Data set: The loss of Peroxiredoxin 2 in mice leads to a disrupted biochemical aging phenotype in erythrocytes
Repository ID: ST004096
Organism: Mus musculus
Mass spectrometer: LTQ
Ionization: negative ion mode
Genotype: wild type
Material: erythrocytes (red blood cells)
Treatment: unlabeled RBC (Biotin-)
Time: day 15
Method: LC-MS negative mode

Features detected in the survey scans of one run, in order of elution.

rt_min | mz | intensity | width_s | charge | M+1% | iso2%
4.08 | 270.5 | 3.5e3 | 3 | - | - | -
4.08 | 326.6 | 1.9e3 | 10 | - | - | -
4.08 | 476.5 | 1.7e3 | 1 | - | - | -
4.08 | 501.4 | 1.7e3 | 2 | - | - | -
4.08 | 432.4 | 1.5e3 | 3 | - | - | -
4.08 | 384.8 | 1.2e3 | 6 | - | - | -
4.08 | 562.6 | 1.2e3 | 3 | - | - | -
4.08 | 648.3 | 1.1e3 | 7 | - | - | -
4.08 | 649.6 | 1.0e3 | 2 | - | - | -
4.08 | 397.7 | 9.7e2 | 4 | - | - | -
4.09 | 484.6 | 2.2e3 | 5 | - | - | -
4.09 | 372.7 | 2.1e3 | 5 | - | - | -
4.09 | 423.7 | 1.6e3 | 4 | - | - | -
4.09 | 415.6 | 1.5e3 | 2 | - | - | -
4.09 | 266.3 | 1.4e3 | 11 | - | - | -
4.09 | 546.1 | 1.1e3 | 9 | - | - | -
4.09 | 324.1 | 1.1e3 | 4 | - | - | -
4.09 | 605.2 | 2.7e3 | 4 | - | - | -
4.09 | 233.2 | 1.8e3 | 4 | - | - | -
4.09 | 300.9 | 1.6e3 | 3 | - | - | -
4.09 | 620.5 | 1.3e3 | 3 | - | - | -
4.09 | 322.5 | 1.0e3 | 7 | - | - | -
4.10 | 268.2 | 2.2e3 | 3 | - | - | -
4.10 | 626.2 | 1.8e3 | 4 | - | - | -
4.10 | 532.9 | 1.5e3 | 4 | - | - | -
4.10 | 290.5 | 1.3e3 | 6 | - | - | -
4.11 | 536.1 | 1.1e3 | 2 | - | - | -
4.11 | 629.7 | 1.1e3 | 3 | - | - | -
4.11 | 532.3 | 1.0e3 | 2 | - | - | -
4.11 | 769.3 | 1.0e3 | 3 | 1 | 67 | -
4.12 | 587.7 | 7.4e3 | 2 | 1 | 40 | -
4.12 | 686.2 | 2.6e3 | 2 | 1 | 63 | -
4.12 | 293.4 | 1.9e3 | 2 | - | - | -
4.12 | 470.7 | 1.3e3 | 3 | - | - | -
4.12 | 308.4 | 1.0e3 | 13 | - | - | -
4.12 | 604.1 | 7.3e3 | 4 | - | - | -
4.12 | 301.8 | 4.5e3 | 2 | - | - | -
4.12 | 174.3 | 2.0e3 | 9 | - | - | -
4.12 | 348.5 | 1.3e3 | 3 | - | - | -
4.12 | 454.3 | 1.1e3 | 8 | - | - | -
4.12 | 323.2 | 1.1e3 | 13 | - | - | -
4.12 | 347.3 | 1.1e3 | 2 | - | - | -
4.13 | 286.7 | 2.3e3 | 30 | 1 | 30 | -
4.13 | 386.8 | 2.0e3 | 4 | - | - | -
4.13 | 370.5 | 2.0e3 | 17 | - | - | -
4.13 | 363.5 | 1.7e3 | 8 | - | - | -
4.13 | 628.4 | 1.1e3 | 2 | - | - | -
4.14 | 280.5 | 2.1e3 | 5 | - | - | -
4.14 | 342.4 | 1.7e3 | 3 | - | - | -
4.14 | 343.9 | 1.3e3 | 8 | - | - | -
4.14 | 432.5 | 1.3e3 | 2 | - | - | -
4.14 | 492.4 | 1.0e3 | 9 | - | - | -
4.14 | 520.8 | 9.9e2 | 2 | - | - | -
4.14 | 457.5 | 9.9e2 | 5 | - | - | -
4.14 | 556.1 | 9.9e2 | 2 | - | - | -
4.15 | 332.5 | 1.5e3 | 8 | - | - | -
4.15 | 460.3 | 1.4e3 | 2 | - | - | -
4.15 | 458.4 | 1.3e3 | 3 | - | - | -
4.15 | 303.0 | 1.3e3 | 5 | - | - | -
4.15 | 396.9 | 1.1e3 | 3 | - | - | -
4.15 | 351.5 | 1.0e3 | 9 | - | - | -
4.15 | 372.2 | 1.6e3 | 3 | - | - | -
4.15 | 456.5 | 1.6e3 | 10 | - | - | -
4.15 | 397.5 | 1.3e3 | 5 | - | - | -
4.16 | 335.5 | 1.4e3 | 2 | - | - | -
4.16 | 523.7 | 1.3e3 | 4 | - | - | -
4.16 | 395.2 | 1.3e3 | 6 | - | - | -
4.16 | 355.5 | 1.0e3 | 4 | - | - | -
4.16 | 579.0 | 1.0e3 | 2 | - | - | -
4.17 | 343.2 | 2.2e3 | 4 | - | - | -
4.17 | 476.4 | 1.7e3 | 5 | - | - | -
4.17 | 329.6 | 1.6e3 | 4 | - | - | -
4.17 | 275.0 | 1.5e3 | 5 | - | - | -
4.17 | 438.9 | 1.1e3 | 5 | - | - | -
4.17 | 294.0 | 1.1e3 | 9 | - | - | -
4.17 | 615.1 | 9.9e2 | 4 | - | - | -
4.17 | 613.7 | 9.8e2 | 2 | - | - | -
4.17 | 313.2 | 6.9e3 | 4 | - | - | -
4.17 | 162.1 | 6.3e3 | 3 | - | - | -
4.17 | 462.4 | 1.8e3 | 5 | - | - | -
4.17 | 396.5 | 1.6e3 | 4 | - | - | -
4.17 | 419.9 | 1.2e3 | 5 | - | - | -
4.17 | 429.5 | 1.2e3 | 5 | 1 | 42 | -
4.17 | 344.8 | 1.2e3 | 2 | - | - | -
4.17 | 483.6 | 1.1e3 | 4 | - | - | -
4.17 | 378.5 | 1.0e3 | 5 | - | - | -
4.17 | 377.3 | 1.0e3 | 2 | - | - | -
4.17 | 406.9 | 1.0e3 | 3 | - | - | -
4.18 | 419.0 | 1.8e3 | 2 | - | - | -
4.18 | 301.0 | 1.7e3 | 5 | - | - | -
4.18 | 315.4 | 1.5e3 | 11 | - | - | -
4.18 | 444.8 | 1.3e3 | 3 | - | - | -
4.18 | 336.1 | 1.2e3 | 2 | - | - | -
4.18 | 325.2 | 1.1e3 | 12 | - | - | -
4.18 | 456.8 | 1.0e3 | 3 | - | - | -
4.19 | 501.8 | 1.3e3 | 4 | - | - | -
4.19 | 340.6 | 1.2e3 | 2 | - | - | -
4.19 | 493.7 | 1.2e3 | 7 | - | - | -
4.19 | 482.2 | 1.2e3 | 2 | - | - | -
4.19 | 349.9 | 1.1e3 | 5 | - | - | -
4.19 | 612.7 | 1.0e3 | 3 | - | - | -
4.20 | 303.4 | 1.6e3 | 20 | - | - | -
4.20 | 367.5 | 1.5e3 | 13 | - | - | -
4.20 | 407.8 | 1.2e3 | 4 | - | - | -
4.20 | 674.4 | 1.1e3 | 3 | - | - | -
4.20 | 436.7 | 1.0e3 | 8 | - | - | -
4.21 | 246.2 | 1.7e3 | 3 | - | - | -
4.21 | 673.2 | 1.5e3 | 3 | - | - | -
4.21 | 391.8 | 1.2e3 | 5 | - | - | -
4.21 | 415.3 | 1.0e3 | 6 | - | - | -
4.21 | 328.5 | 2.6e3 | 14 | - | - | -
4.21 | 374.8 | 1.3e3 | 7 | - | - | -
4.21 | 427.5 | 1.2e3 | 4 | - | - | -
4.21 | 342.8 | 1.1e3 | 3 | - | - | -
4.21 | 503.2 | 9.7e2 | 4 | - | - | -
4.22 | 602.1 | 1.3e3 | 4 | - | - | -
4.22 | 481.1 | 1.1e3 | 7 | - | - | -
4.22 | 564.4 | 1.1e3 | 5 | - | - | -
4.22 | 447.4 | 9.7e2 | 4 | - | - | -
4.22 | 486.0 | 9.7e2 | 9 | - | - | -
4.23 | 311.2 | 2.7e3 | 16 | - | - | -
4.23 | 372.6 | 2.0e3 | 8 | - | - | -
4.23 | 364.4 | 1.9e3 | 4 | - | - | -
4.23 | 252.0 | 1.4e3 | 9 | - | - | -
4.23 | 425.9 | 1.4e3 | 4 | - | - | -
4.23 | 348.7 | 1.2e3 | 3 | - | - | -
4.23 | 434.4 | 1.1e3 | 13 | - | - | -
4.23 | 335.4 | 1.0e3 | 3 | - | - | -
4.23 | 425.0 | 1.0e3 | 8 | - | - | -
4.24 | 282.3 | 2.3e3 | 28 | - | - | -
4.24 | 237.1 | 2.1e3 | 5 | - | - | -
4.24 | 500.7 | 1.4e3 | 10 | - | - | -
4.24 | 480.5 | 1.1e3 | 4 | - | - | -
4.24 | 619.0 | 9.9e2 | 5 | - | - | -
4.24 | 395.7 | 1.6e3 | 12 | - | - | -
4.24 | 326.4 | 1.5e3 | 10 | - | - | -
4.24 | 388.3 | 1.4e3 | 1 | - | - | -
4.24 | 655.1 | 1.3e3 | 2 | 1 | 56 | -
4.24 | 423.4 | 1.0e3 | 2 | - | - | -
4.25 | 561.2 | 1.5e3 | 2 | - | - | -
4.25 | 202.4 | 1.3e3 | 5 | - | - | -
4.25 | 482.1 | 1.2e3 | 3 | - | - | -
4.25 | 426.7 | 1.2e3 | 4 | - | - | -
4.25 | 460.5 | 1.1e3 | 6 | - | - | -
4.25 | 420.7 | 1.1e3 | 10 | - | - | -
4.26 | 239.1 | 1.8e3 | 6 | - | - | -
4.26 | 417.8 | 1.5e3 | 3 | - | - | -
4.26 | 365.4 | 1.3e3 | 9 | - | - | -
4.26 | 472.1 | 1.1e3 | 4 | - | - | -
4.27 | 314.7 | 1.7e3 | 6 | - | - | -
4.27 | 304.2 | 1.3e3 | 1 | - | - | -
4.27 | 428.8 | 1.1e3 | 12 | - | - | -
4.27 | 424.4 | 1.1e3 | 12 | - | - | -
4.27 | 458.0 | 1.0e3 | 4 | - | - | -
4.27 | 253.1 | 9.1e3 | 2 | - | - | -
4.27 | 462.5 | 1.7e3 | 6 | - | - | -
4.27 | 524.0 | 1.4e3 | 5 | - | - | -
4.27 | 478.4 | 1.1e3 | 5 | - | - | -
4.28 | 197.1 | 3.8e3 | 3 | - | - | -
4.28 | 286.9 | 2.0e3 | 11 | - | - | -
4.28 | 345.6 | 1.5e3 | 7 | - | - | -
4.28 | 399.0 | 1.4e3 | 9 | - | - | -
4.28 | 435.4 | 1.1e3 | 7 | - | - | -
4.28 | 384.8 | 1.1e3 | 9 | - | - | -
4.28 | 675.3 | 1.1e3 | 3 | - | - | -
4.28 | 459.8 | 1.0e3 | 8 | - | - | -
4.28 | 337.5 | 9.9e2 | 3 | - | - | -
4.29 | 501.8 | 1.9e3 | 4 | - | - | -
4.29 | 246.2 | 1.6e3 | 4 | - | - | -
4.29 | 265.1 | 1.5e3 | 9 | - | - | -
4.29 | 388.8 | 1.2e3 | 9 | - | - | -
4.29 | 268.5 | 1.2e3 | 7 | - | - | -
4.29 | 371.3 | 1.0e3 | 5 | - | - | -
4.30 | 394.8 | 1.6e3 | 4 | - | - | -
4.30 | 376.4 | 1.4e3 | 5 | - | - | -
4.30 | 660.3 | 1.2e3 | 2 | 1 | 52 | -
4.30 | 465.8 | 1.0e3 | 3 | - | - | -
4.30 | 492.9 | 1.0e3 | 3 | - | - | -
4.30 | 531.7 | 1.0e3 | 5 | - | - | -
4.30 | 454.5 | 9.9e2 | 5 | - | - | -
4.30 | 272.5 | 1.5e3 | 3 | - | - | -
4.30 | 345.2 | 1.5e3 | 2 | - | - | -
4.30 | 436.9 | 1.4e3 | 3 | - | - | -
4.30 | 238.2 | 1.3e3 | 8 | - | - | -
4.30 | 263.1 | 1.2e3 | 3 | - | - | -
4.30 | 539.1 | 1.2e3 | 3 | - | - | -
4.30 | 378.8 | 1.2e3 | 15 | - | - | -
4.30 | 449.8 | 1.2e3 | 2 | - | - | -
4.30 | 326.6 | 1.0e3 | 2 | - | - | -
4.31 | 336.9 | 1.7e3 | 7 | - | - | -
4.31 | 478.9 | 1.6e3 | 4 | - | - | -
4.31 | 338.2 | 1.6e3 | 4 | - | - | -
4.31 | 298.4 | 1.5e3 | 14 | - | - | -
4.31 | 612.4 | 1.4e3 | 1 | - | - | -
4.31 | 432.6 | 1.2e3 | 7 | - | - | -
4.31 | 563.6 | 1.1e3 | 4 | - | - | -
4.31 | 273.3 | 1.1e3 | 4 | - | - | -
4.31 | 562.6 | 9.8e2 | 3 | - | - | -
4.32 | 429.4 | 1.4e3 | 7 | - | - | -
4.32 | 482.6 | 1.4e3 | 3 | - | - | -
